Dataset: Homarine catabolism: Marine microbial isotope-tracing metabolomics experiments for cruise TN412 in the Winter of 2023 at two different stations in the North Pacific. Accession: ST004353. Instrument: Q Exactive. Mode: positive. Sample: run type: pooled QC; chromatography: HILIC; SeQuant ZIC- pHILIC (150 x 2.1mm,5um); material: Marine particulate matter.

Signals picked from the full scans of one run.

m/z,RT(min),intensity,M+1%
265.004,15.01,3.9e5,-
294.975,15.01,3.3e5,-
203.998,15.01,3.1e5,-
596.898,15.01,2.5e5,-
365.011,15.01,2.3e5,-
765.495,15.01,1.9e5,57
711.892,15.01,1.7e5,-
407.936,15.01,1.3e5,-
812.905,15.01,1.3e5,20
712.953,15.01,1.2e5,-
345.989,15.01,9.6e4,-
881.487,15.01,8.8e4,35
249.020,15.01,8.7e4,-
585.875,15.01,7.5e4,-
368.905,15.01,7.4e4,-
464.877,15.01,6.7e4,-
826.885,15.01,6.3e4,-
496.866,15.01,6.3e4,-
700.868,15.01,5.8e4,-
827.946,15.01,5.8e4,-
364.014,15.01,5.7e4,-
699.908,15.01,5.1e4,-
368.943,15.02,3.2e5,19
575.977,15.02,2.5e5,-
460.983,15.02,1.9e5,-
650.501,15.02,1.4e5,54
232.991,15.02,1.3e5,-
250.026,15.02,9.3e4,-
135.032,15.02,8.8e4,-
535.507,15.02,8.6e4,48
294.938,15.02,8.3e4,-
880.488,15.02,7.5e4,-
310.953,15.02,7.4e4,-
690.971,15.02,7.0e4,-
811.908,15.02,6.8e4,-
577.973,15.02,5.3e4,-
448.899,15.04,1.2e5,-
293.991,15.04,1.1e5,-
483.899,15.04,8.3e4,-
598.894,15.04,5.3e4,-
94.546,15.05,1.7e5,-
367.958,15.05,1.4e5,-
494.869,15.05,9.0e4,48
468.922,15.05,7.0e4,-
469.919,15.05,6.4e4,-
295.976,15.05,5.9e4,-
810.908,15.07,2.6e5,-
223.977,15.07,1.4e5,-
296.972,15.07,7.4e4,-
73.532,15.07,7.2e4,-
134.027,15.07,6.2e4,-
204.995,15.08,3.8e5,-
246.021,15.08,3.5e5,-
333.969,15.08,1.9e5,-
223.005,15.08,1.3e5,-
177.948,15.08,1.1e5,-
195.959,15.08,1.0e5,-
95.049,15.08,8.6e4,-
134.025,15.08,7.1e4,-
278.961,15.10,2.7e5,-
179.981,15.10,9.1e4,-
370.939,15.10,8.2e4,-
103.087,15.16,1.3e5,-
161.971,15.16,9.2e4,-
60.058,15.16,5.5e4,-
94.547,15.19,1.2e5,-
75.056,15.24,3.3e5,-
95.050,15.24,8.8e4,-
73.532,15.24,5.2e4,-
222.008,15.25,1.2e5,-
268.015,15.30,4.0e5,-
94.546,15.30,1.1e5,-
95.050,15.30,9.2e4,-
118.035,15.40,8.5e4,-
420.901,15.45,8.1e4,32
348.967,15.46,5.1e4,-
384.934,15.49,5.9e4,-
224.979,15.51,2.2e5,-
299.981,15.51,7.3e4,-
258.955,15.51,6.1e4,-
240.957,15.51,4.9e4,-
284.004,15.52,6.8e4,31
195.025,15.57,1.7e5,10
94.546,15.57,1.3e5,-
242.977,15.57,5.5e4,-
85.077,15.58,2.1e5,-
203.150,15.66,6.0e4,-
124.038,15.71,7.0e4,-
282.970,15.73,7.5e4,-
112.062,15.74,6.9e4,-
165.071,15.76,1.2e5,-
74.061,15.78,2.2e5,-
144.982,15.78,1.1e5,-
95.025,15.78,6.0e4,-
241.943,15.78,5.3e4,-
88.076,15.81,2.3e5,-
95.050,15.81,8.6e4,-
103.087,15.82,1.4e5,-
223.945,15.85,6.3e4,-
95.044,15.87,1.5e5,-
119.082,15.87,5.3e4,-
74.061,15.89,2.1e5,-
114.119,15.90,5.6e4,-
95.050,15.92,7.6e4,-
60.058,15.93,5.3e4,-
98.072,15.95,3.2e5,-
96.958,15.95,7.4e4,-
94.546,15.97,1.4e5,-
97.077,16.11,9.5e4,-
74.061,16.12,2.3e5,-
140.082,16.12,6.5e4,-
64.017,16.14,5.4e4,-
128.954,16.16,6.3e4,-
183.029,16.22,2.0e5,-
94.546,16.22,1.0e5,-
81.045,16.22,6.0e4,-
122.007,16.23,3.1e5,-
112.062,16.23,6.3e4,-
104.071,16.28,3.5e5,-
102.092,16.28,1.3e5,-
77.039,16.33,4.8e4,-
99.532,16.34,5.5e4,-
95.050,16.39,1.3e5,-
62.061,16.42,2.9e5,-
60.058,16.42,4.8e4,-
75.056,16.47,3.1e5,-
85.077,16.50,2.4e5,-
103.087,16.50,1.1e5,-
94.546,16.52,1.1e5,-
88.076,16.53,2.5e5,-
86.061,16.53,1.2e5,-
60.058,16.53,5.1e4,-
104.071,16.55,3.4e5,-
102.022,16.55,1.8e5,-
95.050,16.55,1.3e5,-
309.041,16.61,1.9e5,-
116.071,16.63,7.3e4,-
189.160,16.64,2.3e5,10
133.097,16.64,7.6e4,-
82.538,16.66,2.9e5,-
62.061,16.66,2.6e5,-
98.072,16.70,3.4e5,-
84.012,16.70,2.3e5,-
60.045,16.70,1.9e5,-
103.087,16.70,1.2e5,-
94.546,16.70,9.8e4,-
74.061,16.72,3.1e5,-
94.546,16.77,9.1e4,-
95.044,16.80,1.2e5,-
82.538,16.83,2.8e5,-
60.058,16.83,5.8e4,-
62.061,16.86,2.4e5,-
83.061,16.88,3.0e5,-
140.004,16.88,1.9e5,-
96.958,16.88,9.5e4,-
92.037,16.89,3.6e5,-
95.050,16.94,1.4e5,-
86.097,16.94,6.5e4,-
223.987,16.96,6.3e4,-
124.004,16.96,4.8e4,-
82.538,16.97,2.8e5,-
98.072,16.99,2.4e5,-
82.538,17.04,2.6e5,-
60.045,17.05,1.9e5,-
122.007,17.08,2.9e5,-
73.077,17.10,1.3e5,-
87.092,17.10,5.8e4,-
75.056,17.15,3.3e5,-
220.920,17.15,7.2e4,-
82.538,17.18,3.2e5,-
95.050,17.18,1.5e5,-
77.039,17.18,5.2e4,-
60.045,17.21,1.8e5,-
84.012,17.24,2.3e5,-
95.050,17.25,1.3e5,-
120.973,17.25,1.1e5,11
75.056,17.29,3.4e5,-
83.061,17.29,3.2e5,-
88.076,17.29,2.2e5,-
98.072,17.32,3.2e5,-
85.077,17.32,1.8e5,-
94.546,17.32,1.1e5,-
103.087,17.32,1.1e5,-
82.538,17.33,2.9e5,-
92.037,17.33,2.9e5,-
60.058,17.35,5.3e4,-
95.050,17.40,1.4e5,-
236.953,17.43,6.6e4,-
92.037,17.46,2.8e5,-
94.546,17.51,9.8e4,-
95.050,17.54,1.5e5,-
92.037,17.57,2.8e5,-
74.061,17.58,2.3e5,7
75.056,17.61,3.1e5,-
60.058,17.61,5.3e4,-
60.065,17.63,1.7e5,-
126.041,17.63,7.6e4,-
83.061,17.65,2.6e5,-
88.076,17.65,2.2e5,-
83.061,17.71,2.3e5,-
85.077,17.71,1.6e5,-
132.966,17.71,8.0e4,-
62.061,17.74,2.2e5,-
83.061,17.77,2.6e5,-
95.044,17.79,1.2e5,-
125.020,17.79,5.7e4,-
88.076,17.83,2.2e5,-
98.072,17.86,2.4e5,-
83.061,17.89,2.7e5,-
94.546,17.92,9.5e4,-
95.050,17.96,1.5e5,8
98.072,18.03,2.7e5,-
74.061,18.05,2.1e5,-
60.058,18.06,5.4e4,-
112.062,18.08,1.2e5,-
318.112,18.11,7.6e4,-
75.056,18.13,3.6e5,-
104.071,18.13,3.1e5,-
88.076,18.13,2.4e5,-
95.050,18.13,1.7e5,-
95.044,18.16,1.4e5,-
83.061,18.17,3.8e5,6
111.056,18.17,8.0e4,-
142.002,18.19,5.4e4,-
91.543,18.22,6.5e4,-
75.056,18.23,3.2e5,-
92.037,18.25,2.7e5,-
62.061,18.25,2.0e5,-
74.061,18.25,1.9e5,-
95.050,18.27,1.7e5,8
94.546,18.27,8.8e4,-
84.012,18.28,2.4e5,-
256.264,18.28,1.5e5,-
186.944,18.28,6.0e4,-
101.985,18.30,6.0e4,-
102.022,18.31,1.9e5,-
101.026,18.34,1.2e5,-
77.039,18.36,4.9e4,-
88.076,18.37,2.6e5,6
94.546,18.37,8.5e4,-
74.061,18.39,2.0e5,-
114.092,18.42,4.1e5,-
104.071,18.42,2.9e5,-
98.072,18.44,2.6e5,-
103.087,18.44,8.2e4,-
95.050,18.45,1.6e5,10
216.006,18.47,4.8e4,-
179.997,18.50,5.4e4,-
90.526,18.51,7.9e4,-
60.045,18.53,2.2e5,-
130.086,18.61,7.2e4,-
147.113,18.62,1.0e5,-
94.546,18.62,9.1e4,-
95.050,18.65,1.5e5,-
83.061,18.69,3.7e5,-
74.061,18.70,2.2e5,-
95.044,18.73,1.2e5,-
140.997,18.75,7.9e4,-
92.037,18.76,2.4e5,-
112.062,18.76,7.1e4,-
140.004,18.78,1.9e5,-
104.071,18.81,3.2e5,-
95.050,18.81,1.7e5,-
98.072,18.87,2.5e5,-
296.046,18.89,3.4e5,-
82.538,18.92,3.0e5,-
74.061,18.92,2.3e5,-
269.035,18.92,5.6e4,-
118.035,18.93,1.3e5,-
94.546,18.93,9.0e4,-
84.012,18.95,2.2e5,-
95.050,18.95,1.7e5,-
116.002,18.95,1.6e5,-
84.056,19.01,1.3e5,-
77.039,19.03,5.2e4,-
74.061,19.04,2.0e5,-
102.022,19.04,1.9e5,-
94.546,19.04,7.5e4,-
91.055,19.07,8.7e4,-
159.030,19.07,5.1e4,-
82.538,19.09,2.8e5,-
95.050,19.09,1.7e5,11
303.902,19.10,1.5e5,17
262.888,19.10,1.3e5,-
325.884,19.10,6.4e4,-
274.959,19.12,8.3e4,-
344.929,19.14,7.8e4,-
102.022,19.18,1.8e5,-
88.076,19.38,2.4e5,-
72.081,19.38,1.1e5,-
74.061,19.41,2.1e5,-
221.023,19.43,5.0e4,-
95.050,19.45,1.3e5,-
95.044,19.45,1.3e5,-
111.040,19.45,1.0e5,-
176.116,19.45,5.3e4,-
83.061,19.49,4.3e5,-
137.984,19.49,6.8e4,-
82.538,19.55,2.3e5,-
95.050,19.62,1.4e5,-
92.037,19.66,2.2e5,-
82.538,19.66,1.7e5,-
94.546,19.71,9.6e4,-
84.056,19.73,1.2e5,-
122.007,19.77,3.0e5,-
82.538,19.80,2.4e5,-
95.050,19.80,1.3e5,-
95.050,19.85,1.3e5,-
195.975,19.85,1.2e5,-
82.538,19.90,2.0e5,-
103.087,19.94,8.8e4,-
92.037,19.97,1.9e5,-
94.546,19.99,1.0e5,-
77.039,20.02,5.1e4,-
74.061,20.05,2.2e5,-
94.547,20.05,5.9e4,-
83.038,20.05,5.7e4,-
82.538,20.07,3.2e5,-
118.035,20.07,1.6e5,-
112.062,20.11,2.2e5,-
95.050,20.11,2.0e5,11
212.074,20.11,1.7e5,-
72.081,20.11,1.7e5,-
84.056,20.11,1.6e5,-
97.040,20.11,8.2e4,-
159.022,20.11,7.4e4,-
96.045,20.11,7.3e4,-
85.051,20.11,4.9e4,-
70.066,20.13,8.0e4,-
96.056,20.13,5.1e4,-
112.051,20.15,4.9e4,-
83.061,20.16,4.2e5,6
98.072,20.16,3.2e5,5
88.076,20.16,2.6e5,-
239.985,20.18,7.5e4,-
102.034,20.22,1.0e5,-
92.037,20.24,2.1e5,-
95.050,20.27,2.3e5,-
102.022,20.27,2.1e5,-
74.061,20.29,2.4e5,-
114.956,20.29,1.2e5,-
367.094,20.32,3.4e5,8
84.012,20.32,2.5e5,-
130.933,20.32,8.6e4,-
77.039,20.32,7.0e4,-
74.061,20.38,2.4e5,-
197.009,20.42,3.4e5,-
60.058,20.46,6.2e4,-
137.984,20.47,7.0e4,-
95.050,20.49,1.6e5,-
238.988,20.55,6.1e4,-
182.031,20.56,1.8e5,-
60.065,20.58,1.6e5,-
60.058,20.63,6.0e4,-
233.981,20.63,5.2e4,-
98.072,20.67,3.2e5,-
94.546,20.67,1.0e5,-
74.061,20.70,2.1e5,-
95.050,20.72,1.7e5,-
82.538,20.75,2.4e5,-
60.065,20.77,1.5e5,-
94.546,20.77,1.1e5,-
95.050,20.78,1.7e5,-
201.039,20.80,5.1e4,-
98.072,20.86,2.5e5,-
112.062,20.87,1.0e5,-
74.061,20.92,2.2e5,-
95.050,20.92,1.9e5,-
128.954,20.94,1.5e5,-
62.982,20.94,7.3e4,-
73.077,20.94,6.7e4,-
62.061,20.98,1.9e5,-
92.037,20.98,1.8e5,-
103.051,20.98,5.8e4,-
140.004,21.01,1.8e5,-
95.050,21.08,1.9e5,-
177.055,21.08,5.4e4,-
84.056,21.14,1.5e5,-
82.538,21.17,3.0e5,-
60.045,21.17,2.5e5,-
95.050,21.17,2.3e5,-
102.022,21.17,2.1e5,-
118.035,21.17,1.6e5,-
167.047,21.22,6.4e4,-
83.061,21.26,4.1e5,-
237.987,21.26,1.6e5,-
231.983,21.26,1.5e5,-
140.082,21.26,5.8e4,-
180.045,21.28,1.5e5,-
157.029,21.28,1.0e5,-
137.984,21.28,6.6e4,-
95.050,21.29,1.8e5,-
102.034,21.31,1.1e5,-
253.965,21.31,7.0e4,29
98.072,21.32,3.2e5,-
140.082,21.34,6.6e4,-
240.022,21.36,7.7e4,-
82.538,21.40,2.4e5,-
98.072,21.43,3.9e5,-
165.067,21.47,3.1e5,-
